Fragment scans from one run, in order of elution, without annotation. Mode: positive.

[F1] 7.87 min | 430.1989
81.070, 52
83.049, 100
93.070, 51
95.049, 69
95.085, 56
99.044, 49
107.086, 78
109.065, 51
119.086, 43
121.065, 39
121.101, 52
123.081, 48
125.096, 37
133.042, 71
133.101, 41
135.081, 56
143.026, 52
145.101, 41
317.176, 37
363.180, 40
412.178, 45
413.198, 40

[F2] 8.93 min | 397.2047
79.055, 13
81.070, 19
91.054, 22
93.070, 29
95.049, 14
95.086, 15
105.070, 30
107.086, 20
109.101, 13
119.086, 20
121.065, 21
131.086, 22
133.065, 23
133.101, 15
143.086, 16
145.101, 18
161.097, 13
171.117, 13
173.096, 15
379.192, 14
379.314, 24
397.203, 100

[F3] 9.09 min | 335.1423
81.070, 46
93.070, 52
95.049, 46
95.086, 52
107.086, 62
109.101, 52
111.081, 64
119.086, 56
139.076, 83
145.101, 59
159.117, 48
235.090, 100
257.154, 55
262.090, 64
275.122, 93
275.164, 68
299.201, 59
303.160, 64
317.133, 98
317.175, 74
317.212, 58
318.179, 57

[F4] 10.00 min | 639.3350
93.070, 19
95.049, 21
95.086, 14
97.065, 14
99.044, 20
105.070, 18
107.086, 17
109.065, 15
109.101, 18
119.086, 19
121.102, 14
131.086, 15
133.101, 15
135.080, 29
145.101, 20
149.096, 14
153.091, 14
157.101, 15
184.074, 34
437.214, 15
451.233, 15
639.337, 100

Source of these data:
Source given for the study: Ocean Environmental Samples
Instrument: Q Exactive
Study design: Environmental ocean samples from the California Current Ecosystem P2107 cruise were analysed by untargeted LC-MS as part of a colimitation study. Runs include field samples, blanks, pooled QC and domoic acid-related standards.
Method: Q Exactive
Title: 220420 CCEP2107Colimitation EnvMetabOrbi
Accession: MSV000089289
